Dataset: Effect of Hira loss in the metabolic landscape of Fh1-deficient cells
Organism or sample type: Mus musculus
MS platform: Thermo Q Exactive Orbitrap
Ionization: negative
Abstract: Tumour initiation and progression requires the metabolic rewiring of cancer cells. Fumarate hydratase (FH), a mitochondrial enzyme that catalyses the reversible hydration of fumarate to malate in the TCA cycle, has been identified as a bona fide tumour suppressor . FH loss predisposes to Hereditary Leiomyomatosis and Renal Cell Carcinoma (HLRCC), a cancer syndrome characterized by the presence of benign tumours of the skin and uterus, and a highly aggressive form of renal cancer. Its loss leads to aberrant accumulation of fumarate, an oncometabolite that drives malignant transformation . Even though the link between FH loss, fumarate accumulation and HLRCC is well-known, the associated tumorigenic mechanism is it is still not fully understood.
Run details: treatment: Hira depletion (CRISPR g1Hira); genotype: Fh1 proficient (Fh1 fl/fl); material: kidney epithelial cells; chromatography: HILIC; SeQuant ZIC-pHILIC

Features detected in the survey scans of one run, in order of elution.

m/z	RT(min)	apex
239.093	8.91	1.8e5
121.041	8.91	1.3e5
204.056	8.91	9.7e4
328.156	8.91	9.5e4
382.049	8.93	6.9e5
297.973	8.93	3.6e5
114.028	8.93	2.7e5
297.048	8.93	1.8e5
168.059	8.93	1.1e5
361.126	8.93	9.9e4
555.156	8.95	5.9e5
278.982	8.95	2.2e5
585.126	8.95	1.9e5
290.089	8.95	1.2e5
211.134	8.95	1.1e5
194.050	8.97	3.6e5
336.099	8.97	2.5e5
124.022	8.97	2.4e5
347.104	8.97	2.3e5
433.115	8.97	2.2e5
415.104	8.97	1.5e5
127.040	8.97	1.1e5
79.957	8.99	7.5e5
271.005	8.99	5.7e5
492.121	8.99	5.3e5
79.956	8.99	4.7e5
554.160	8.99	2.8e5
96.009	8.99	1.6e5
78.958	8.99	1.2e5
178.051	8.99	1.2e5
152.072	8.99	1.1e5
286.061	9.01	4.7e5
499.053	9.01	4.4e5
353.091	9.01	2.2e5
337.092	9.01	2.1e5
106.981	9.01	2.0e5
631.141	9.01	1.8e5
624.067	9.01	1.4e5
141.092	9.01	1.4e5
218.079	9.01	1.3e5
206.011	9.01	1.1e5
116.080	9.03	2.0e5
245.067	9.03	1.9e5
436.114	9.03	1.3e5
171.020	9.03	1.1e5
125.005	9.05	7.8e5
123.971	9.05	4.2e5
506.126	9.05	4.0e5
328.117	9.05	3.1e5
124.016	9.05	2.8e5
505.108	9.05	2.2e5
164.000	9.05	1.6e5
637.196	9.05	1.5e5
270.099	9.05	1.2e5
205.160	9.05	1.2e5
96.970	9.07	1.1e6
123.009	9.07	1.2e5
491.125	9.07	1.1e5
306.087	9.07	1.1e5
310.127	9.09	1.1e6
103.999	9.09	8.6e5
436.160	9.09	6.6e5
268.104	9.09	5.6e5
316.117	9.09	2.8e5
320.093	9.09	2.0e5
307.167	9.09	1.1e5
196.098	9.09	1.0e5
221.150	9.09	9.2e4
216.088	9.11	3.1e5
170.083	9.11	2.2e5
124.045	9.11	1.6e5
133.014	9.11	1.6e5
180.841	9.11	1.6e5
277.059	9.11	1.5e5
216.060	9.11	1.1e5
174.049	9.11	1.0e5
128.008	9.11	9.1e4
215.093	9.12	2.9e5
141.075	9.12	2.8e5
112.052	9.12	2.7e5
346.128	9.12	1.5e5
326.125	9.12	1.3e5
152.044	9.12	1.2e5
257.067	9.12	1.2e5
89.037	9.12	1.1e5
263.071	9.12	1.1e5
299.025	9.12	1.1e5
255.088	9.12	1.0e5
277.109	9.12	9.9e4
364.093	9.12	9.8e4
187.025	9.12	9.3e4
245.115	9.14	5.2e5
241.072	9.14	3.4e5
72.009	9.14	2.3e5
189.077	9.14	2.3e5
74.025	9.14	1.8e5
199.098	9.14	1.5e5
178.841	9.14	1.3e5
341.151	9.16	4.7e5
88.043	9.16	2.1e5
239.093	9.16	2.0e5
239.112	9.16	1.7e5
167.054	9.16	1.3e5
168.067	9.16	1.1e5
345.144	9.16	1.1e5
243.985	9.16	9.5e4
198.078	9.16	9.1e4
93.035	9.18	1.1e6
227.093	9.18	4.1e5
125.900	9.18	3.2e5
279.078	9.18	3.0e5
181.028	9.18	2.0e5
318.115	9.18	1.9e5
638.215	9.18	1.5e5
328.156	9.18	1.5e5
170.046	9.18	9.9e4
191.057	9.18	9.2e4
96.970	9.20	1.2e6
226.049	9.20	1.1e6
202.084	9.20	7.1e5
162.078	9.20	3.8e5
152.996	9.20	3.3e5
213.017	9.20	2.4e5
300.086	9.20	2.3e5
78.958	9.20	2.1e5
258.039	9.20	1.7e5
181.062	9.20	1.5e5
644.270	9.20	1.2e5
136.863	9.20	1.2e5
400.131	9.20	1.0e5
156.991	9.20	9.1e4
126.056	9.20	8.8e4
302.102	9.22	9.7e5
428.110	9.22	5.2e5
230.020	9.22	5.1e5
513.200	9.22	3.7e5
575.200	9.22	3.1e5
282.092	9.22	2.7e5
78.959	9.22	2.7e5
79.525	9.22	2.6e5
192.989	9.22	2.6e5
360.070	9.22	2.4e5
125.001	9.22	1.5e5
442.126	9.22	1.3e5
166.023	9.22	1.2e5
303.097	9.22	1.1e5
166.062	9.22	1.0e5
423.158	9.24	5.7e5
246.058	9.24	4.9e5
294.070	9.24	4.5e5
134.895	9.24	3.0e5
254.104	9.24	1.7e5
300.105	9.24	1.6e5
354.073	9.24	1.5e5
183.083	9.24	1.5e5
133.087	9.24	9.0e4
158.046	9.26	1.2e5
210.077	9.26	1.1e5
294.180	9.26	1.0e5
309.132	9.28	7.4e5
411.166	9.28	4.3e5
155.060	9.28	4.1e5
137.036	9.28	3.1e5
238.128	9.28	1.9e5
174.077	9.28	1.1e5
99.022	9.28	1.0e5
111.045	9.28	9.6e4
110.072	9.30	3.0e5
175.061	9.30	1.3e5
228.065	9.30	1.1e5
245.104	9.30	9.0e4
348.088	9.32	1.6e5
131.046	9.32	1.5e5
331.114	9.32	1.2e5
365.116	9.34	1.5e5
336.142	9.34	8.8e4
166.062	9.36	1.1e5
321.050	9.38	1.5e5
288.077	9.39	4.0e5
125.097	9.39	1.2e5
290.092	9.39	1.2e5
194.083	9.39	9.3e4
282.977	9.41	2.1e5
285.065	9.41	2.0e5
239.015	9.41	1.4e5
178.816	9.43	1.6e5
359.956	9.45	3.1e5
283.975	9.45	2.1e5
172.993	9.45	1.7e5
444.200	9.45	1.5e5
297.057	9.45	1.0e5
262.145	9.45	9.9e4
530.189	9.45	9.3e4
217.030	9.47	1.0e6
208.935	9.47	6.0e5
210.932	9.47	2.7e5
194.906	9.47	2.5e5
246.058	9.47	1.8e5
217.049	9.47	1.7e5
134.895	9.47	1.3e5
